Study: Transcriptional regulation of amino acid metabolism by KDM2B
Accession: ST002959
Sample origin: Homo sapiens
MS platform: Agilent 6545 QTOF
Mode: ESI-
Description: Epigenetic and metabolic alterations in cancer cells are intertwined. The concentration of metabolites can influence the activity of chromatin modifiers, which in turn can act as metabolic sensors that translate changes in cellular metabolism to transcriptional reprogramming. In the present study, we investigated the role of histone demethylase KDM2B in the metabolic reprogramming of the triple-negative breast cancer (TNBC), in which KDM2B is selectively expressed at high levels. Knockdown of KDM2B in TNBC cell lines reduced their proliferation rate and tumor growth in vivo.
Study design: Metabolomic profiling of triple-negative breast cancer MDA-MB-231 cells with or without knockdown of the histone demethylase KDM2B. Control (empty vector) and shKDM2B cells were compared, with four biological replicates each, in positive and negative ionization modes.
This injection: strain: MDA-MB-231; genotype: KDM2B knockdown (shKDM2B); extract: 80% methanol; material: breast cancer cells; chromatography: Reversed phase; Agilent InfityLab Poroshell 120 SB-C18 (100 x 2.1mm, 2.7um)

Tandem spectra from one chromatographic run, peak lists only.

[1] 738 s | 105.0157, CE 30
51.768 ... 15, 52.553 ... 14, 57.345 ... 15, 62.290 ... 15, 69.841 ... 100,
89.100 ... 16, 92.910 ... 15

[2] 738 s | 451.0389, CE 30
240.988 ... 15, 246.999 ... 23, 256.983 ... 16, 260.996 ... 21, 267.005 ... 69,
278.989 ... 34, 283.001 ... 14, 287.012 ... 83, 289.080 ... 13, 298.992 ... 15,
306.980 ... 100, 326.987 ... 50, 346.996 ... 38, 399.430 ... 12

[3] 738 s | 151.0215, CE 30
104.020 ... 16, 105.016 ... 100, 130.015 ... 5, 131.012 ... 11

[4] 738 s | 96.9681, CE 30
78.957 ... 100, 79.956 ... 5

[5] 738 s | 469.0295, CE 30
58.063 ... 8, 64.089 ... 8, 68.920 ... 10, 71.949 ... 11, 112.985 ... 8,
120.039 ... 9, 175.983 ... 8, 208.985 ... 9, 264.988 ... 12, 278.989 ... 34,
284.997 ... 72, 305.000 ... 100, 320.997 ... 11, 325.008 ... 50, 344.976 ... 23

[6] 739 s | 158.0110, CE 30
86.992 ... 5, 92.995 ... 5, 102.987 ... 7, 114.987 ... 15, 129.020 ... 11,
130.015 ... 100, 131.012 ... 96, 148.026 ... 4, 158.011 ... 25

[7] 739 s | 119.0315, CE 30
51.388 ... 87, 52.781 ... 81, 55.877 ... 86, 71.152 ... 82, 72.915 ... 100,
75.666 ... 79, 96.111 ... 80

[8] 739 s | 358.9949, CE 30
254.986 ... 100, 255.990 ... 4, 274.991 ... 13, 278.986 ... 12, 298.992 ... 10,
318.983 ... 7, 338.990 ... 6, 358.997 ... 4

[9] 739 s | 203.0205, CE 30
129.020 ... 6, 130.015 ... 19, 157.015 ... 35, 158.011 ... 100

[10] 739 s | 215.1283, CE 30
153.127 ... 26, 194.986 ... 4, 197.119 ... 61, 198.120 ... 6, 215.129 ... 100

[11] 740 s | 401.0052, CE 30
86.054 ... 12, 217.009 ... 17, 228.990 ... 25, 237.014 ... 51, 248.996 ... 39,
256.983 ... 85, 276.993 ... 100, 296.996 ... 65, 300.993 ... 39, 313.074 ... 22,
340.988 ... 40, 360.999 ... 19, 382.044 ... 24, 383.038 ... 51, 384.035 ... 16

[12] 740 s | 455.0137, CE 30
55.928 ... 6, 56.937 ... 6, 60.062 ... 6, 290.987 ... 100, 310.991 ... 68,
315.941 ... 7, 331.001 ... 30, 351.004 ... 8, 438.040 ... 7

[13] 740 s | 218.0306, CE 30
71.092 ... 1, 86.008 ... 3, 87.005 ... 6, 144.031 ... 1, 145.029 ... 1,
172.028 ... 3, 173.025 ... 5, 178.990 ... 1, 198.998 ... 1, 200.019 ... 2,
201.016 ... 1, 218.031 ... 100

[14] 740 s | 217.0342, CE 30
66.085 ... 1, 85.013 ... 1, 86.009 ... 6, 87.005 ... 6, 112.984 ... 1,
130.015 ... 1, 131.012 ... 1, 143.035 ... 1, 144.031 ... 1, 154.132 ... 2,
171.030 ... 2, 172.027 ... 5, 176.995 ... 1, 197.003 ... 1, 198.120 ... 5,
199.022 ... 2, 199.124 ... 1, 200.019 ... 2, 217.033 ... 100

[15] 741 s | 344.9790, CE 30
130.992 ... 6, 173.859 ... 5, 176.997 ... 5, 240.988 ... 7, 245.005 ... 8,
256.983 ... 13, 264.988 ... 12, 280.983 ... 100, 284.998 ... 21, 304.980 ... 88,
313.037 ... 12, 316.982 ... 7, 324.994 ... 20, 327.049 ... 16, 328.050 ... 8

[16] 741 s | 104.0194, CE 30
68.555 ... 31, 70.706 ... 100, 77.361 ... 33

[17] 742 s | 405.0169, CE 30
80.947 ... 4, 112.985 ... 5, 120.042 ... 4, 127.158 ... 5, 165.821 ... 4,
192.990 ... 5, 201.038 ... 4, 204.988 ... 4, 231.005 ... 8, 236.993 ... 5,
240.989 ... 37, 254.987 ... 18, 260.996 ... 88, 262.003 ... 5, 278.984 ... 5,
281.002 ... 100, 284.975 ... 5, 301.008 ... 15, 304.985 ... 9, 320.975 ... 5,
324.994 ... 8, 345.000 ... 6

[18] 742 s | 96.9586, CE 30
78.957 ... 77, 79.956 ... 3, 96.958 ... 100

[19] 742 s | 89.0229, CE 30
56.131 ... 6, 70.229 ... 29, 77.110 ... 7, 77.788 ... 6, 89.023 ... 100

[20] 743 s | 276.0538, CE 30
129.020 ... 8, 130.017 ... 69, 131.012 ... 100, 143.035 ... 4, 144.031 ... 33,
145.028 ... 46, 192.988 ... 9, 231.052 ... 5, 232.047 ... 28, 233.043 ... 16,
254.985 ... 8, 258.041 ... 8, 276.055 ... 11

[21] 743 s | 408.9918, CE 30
69.991 ... 11, 221.002 ... 5, 245.001 ... 5, 265.009 ... 6, 304.984 ... 100,
313.063 ... 4, 324.989 ... 14, 328.987 ... 8, 348.991 ... 6

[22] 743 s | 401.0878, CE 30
121.028 ... 100, 225.056 ... 17, 228.990 ... 5, 231.005 ... 5, 237.014 ... 9,
248.996 ... 5, 256.981 ... 13, 276.988 ... 20, 296.996 ... 10, 313.073 ... 87,
314.074 ... 9, 340.982 ... 6, 357.064 ... 14, 383.038 ... 9, 384.035 ... 6,
401.086 ... 9

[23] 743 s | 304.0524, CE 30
129.020 ... 7, 130.016 ... 17, 131.012 ... 5, 154.992 ... 5, 172.030 ... 13,
173.027 ... 87, 174.022 ... 100, 175.020 ... 25, 178.993 ... 8, 198.998 ... 12,
216.988 ... 32, 219.005 ... 7, 220.983 ... 10, 223.000 ... 5, 224.997 ... 5,
236.997 ... 7, 242.035 ... 6, 243.031 ... 17, 244.983 ... 45, 260.047 ... 10,
261.040 ... 16, 262.039 ... 10, 263.205 ... 5, 264.991 ... 34, 282.983 ... 16,
284.993 ... 12, 286.041 ... 45, 287.040 ... 75

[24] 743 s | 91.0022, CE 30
71.051 ... 100, 71.223 ... 43

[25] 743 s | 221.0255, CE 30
87.924 ... 4, 89.003 ... 7, 92.994 ... 4, 103.919 ... 11, 131.012 ... 7,
154.992 ... 15, 174.022 ... 27, 175.019 ... 100, 176.019 ... 9, 181.008 ... 4,
185.874 ... 11, 192.987 ... 5

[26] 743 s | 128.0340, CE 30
64.206 ... 21, 71.656 ... 38, 87.041 ... 24, 100.965 ... 23, 101.364 ... 23,
103.331 ... 24, 128.034 ... 100

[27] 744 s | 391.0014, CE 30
216.991 ... 5, 264.988 ... 5, 266.988 ... 100, 267.988 ... 4, 286.993 ... 51,
290.987 ... 6, 310.993 ... 7, 330.983 ... 8

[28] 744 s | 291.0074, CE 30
129.020 ... 15, 130.015 ... 59, 131.012 ... 55, 144.031 ... 22, 145.028 ... 61,
154.992 ... 17, 166.992 ... 11, 186.997 ... 100, 192.987 ... 10, 204.988 ... 47,
207.004 ... 47, 210.999 ... 21, 217.033 ... 12, 218.031 ... 21, 227.011 ... 10,
230.988 ... 23, 244.026 ... 30, 250.994 ... 27, 259.039 ... 11, 261.040 ... 11,
270.976 ... 43

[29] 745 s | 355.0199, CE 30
55.993 ... 7, 71.103 ... 17, 96.076 ... 8, 112.984 ... 9, 130.992 ... 7,
154.992 ... 8, 204.988 ... 48, 210.999 ... 53, 228.990 ... 12, 231.005 ... 100,
234.982 ... 8, 246.999 ... 8, 248.996 ... 10, 251.009 ... 35, 254.987 ... 21,
266.988 ... 28, 270.980 ... 33, 274.993 ... 16, 294.982 ... 25, 314.990 ... 28,
334.988 ... 15

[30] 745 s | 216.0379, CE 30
85.012 ... 3, 86.009 ... 11, 87.005 ... 6, 96.114 ... 2, 113.860 ... 2,
129.018 ... 2, 130.017 ... 2, 133.009 ... 2, 152.996 ... 3, 153.127 ... 12,
166.992 ... 3, 171.030 ... 6, 176.995 ... 2, 194.986 ... 3, 197.119 ... 31,
198.120 ... 7, 199.023 ... 8, 216.039 ... 100

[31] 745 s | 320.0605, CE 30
130.017 ... 34, 131.012 ... 26, 145.029 ... 21, 166.992 ... 19, 170.986 ... 19,
174.025 ... 76, 175.019 ... 100, 188.040 ... 43, 189.036 ... 47, 204.991 ... 18,
214.994 ... 29, 216.987 ... 47, 231.005 ... 22, 232.981 ... 57, 236.997 ... 36,
238.992 ... 34, 240.988 ... 29, 252.990 ... 30, 254.987 ... 26, 259.000 ... 23,
260.996 ... 35, 278.985 ... 76, 281.002 ... 54, 288.034 ... 26, 289.029 ... 21,
298.992 ... 45, 301.052 ... 30, 302.050 ... 72

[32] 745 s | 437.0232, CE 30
68.984 ... 6, 85.948 ... 6, 90.107 ... 6, 252.990 ... 14, 266.988 ... 26,
272.996 ... 100, 288.987 ... 8, 293.002 ... 85, 296.982 ... 10, 308.995 ... 6,
311.973 ... 15, 313.010 ... 25, 316.982 ... 9, 332.979 ... 15, 336.992 ... 7,
356.986 ... 7

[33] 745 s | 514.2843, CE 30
330.983 ... 1, 350.985 ... 1, 370.992 ... 1, 514.290 ... 100

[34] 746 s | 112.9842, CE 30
68.994 ... 100, 112.984 ... 6

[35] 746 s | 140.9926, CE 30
60.432 ... 83, 75.237 ... 100, 78.714 ... 91, 94.088 ... 96

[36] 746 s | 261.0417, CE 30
129.020 ... 27, 130.017 ... 100, 131.012 ... 61, 217.033 ... 17, 218.031 ... 28,
243.031 ... 9, 244.026 ... 9, 261.040 ... 11

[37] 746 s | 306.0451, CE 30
70.953 ... 4, 130.015 ... 12, 131.012 ... 15, 173.027 ... 12, 174.022 ... 89,
175.019 ... 100, 216.988 ... 9, 226.992 ... 5, 243.031 ... 5, 244.028 ... 12,
244.983 ... 10, 246.999 ... 6, 261.044 ... 6, 262.038 ... 21, 263.033 ... 9,
264.991 ... 11, 266.987 ... 34, 284.998 ... 4, 287.039 ... 25, 288.033 ... 63,
289.033 ... 21

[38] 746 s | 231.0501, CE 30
73.908 ... 2, 86.009 ... 8, 87.004 ... 5, 99.924 ... 9, 100.025 ... 4,
101.004 ... 3, 115.919 ... 8, 116.927 ... 4, 143.951 ... 3, 144.921 ... 4,
182.986 ... 4, 187.871 ... 4, 190.992 ... 11, 200.020 ... 3, 210.999 ... 20,
213.037 ... 4, 218.922 ... 3, 231.048 ... 100

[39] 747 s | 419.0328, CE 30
51.897 ... 9, 73.993 ... 9, 112.985 ... 13, 169.137 ... 8, 204.991 ... 11,
228.990 ... 23, 232.814 ... 9, 234.999 ... 30, 248.996 ... 21, 253.269 ... 10,
255.006 ... 100, 266.986 ... 47, 272.979 ... 12, 275.010 ... 96, 278.989 ... 16,
286.994 ... 16, 290.987 ... 14, 294.982 ... 97, 314.990 ... 51, 338.984 ... 17,
372.925 ... 11, 378.981 ... 13

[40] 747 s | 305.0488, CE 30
70.915 ... 4, 129.020 ... 6, 130.017 ... 16, 131.012 ... 12, 154.992 ... 5,
173.027 ... 40, 174.024 ... 100, 175.019 ... 45, 178.993 ... 4, 181.006 ... 5,
198.998 ... 4, 201.013 ... 6, 216.990 ... 13, 220.983 ... 8, 243.031 ... 6,
244.030 ... 10, 244.983 ... 34, 261.044 ... 11, 262.038 ... 16, 264.991 ... 28,
285.000 ... 9, 286.041 ... 12, 287.039 ... 55, 288.034 ... 40

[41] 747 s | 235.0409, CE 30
54.904 ... 5, 87.924 ... 10, 102.004 ... 18, 103.000 ... 100, 103.919 ... 23,
104.020 ... 8, 105.016 ... 6, 130.015 ... 6, 131.011 ... 9, 146.937 ... 10,
151.002 ... 7, 158.011 ... 10, 159.008 ... 24, 166.992 ... 8, 170.986 ... 9,
174.024 ... 7, 188.040 ... 20, 189.036 ... 45, 191.014 ... 5, 194.986 ... 18,
214.994 ... 59, 217.034 ... 37, 218.032 ... 48

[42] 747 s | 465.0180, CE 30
183.777 ... 12, 261.016 ... 25, 272.996 ... 23, 274.129 ... 13, 280.984 ... 40,
287.049 ... 12, 300.994 ... 100, 320.996 ... 80, 341.000 ... 29, 448.990 ... 14

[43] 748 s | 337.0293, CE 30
69.894 ... 61, 75.044 ... 21, 144.952 ... 14, 186.997 ... 24, 193.008 ... 45,
198.982 ... 31, 204.988 ... 29, 213.014 ... 60, 215.861 ... 12, 218.987 ... 18,
220.983 ... 18, 228.990 ... 21, 232.982 ... 84, 236.997 ... 24, 246.999 ... 19,
248.997 ... 75, 252.990 ... 35, 256.981 ... 73, 266.984 ... 21, 276.987 ... 100,
296.996 ... 74, 316.976 ... 91

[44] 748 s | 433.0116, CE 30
240.988 ... 26, 243.006 ... 16, 249.015 ... 28, 260.996 ... 33, 263.011 ... 14,
268.984 ... 49, 288.992 ... 100, 308.995 ... 71, 329.010 ... 19, 352.983 ... 16

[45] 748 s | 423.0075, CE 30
63.947 ... 4, 72.046 ... 8, 166.871 ... 5, 248.996 ... 6, 256.017 ... 4,
276.993 ... 6, 278.988 ... 96, 294.982 ... 6, 298.992 ... 100, 302.989 ... 7,
309.330 ... 4, 318.999 ... 29, 342.985 ... 11, 353.430 ... 4

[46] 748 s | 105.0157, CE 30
50.156 ... 74, 56.924 ... 80, 67.680 ... 100, 69.544 ... 78, 77.993 ... 75

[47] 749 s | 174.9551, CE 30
118.965 ... 8, 146.959 ... 100, 154.992 ... 5, 160.976 ... 10, 174.956 ... 12

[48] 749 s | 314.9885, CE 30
68.994 ... 57, 112.984 ... 100, 130.991 ... 6, 226.995 ... 4, 231.005 ... 5,
254.984 ... 9, 266.984 ... 7, 274.993 ... 6, 294.978 ... 11, 314.986 ... 15

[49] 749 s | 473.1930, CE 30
75.044 ... 9, 134.023 ... 100, 326.164 ... 27, 327.167 ... 4, 328.980 ... 20,
348.991 ... 6

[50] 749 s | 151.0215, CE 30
104.019 ... 15, 105.016 ... 100, 131.012 ... 14

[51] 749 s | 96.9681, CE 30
70.599 ... 4, 78.957 ... 100, 79.956 ... 7
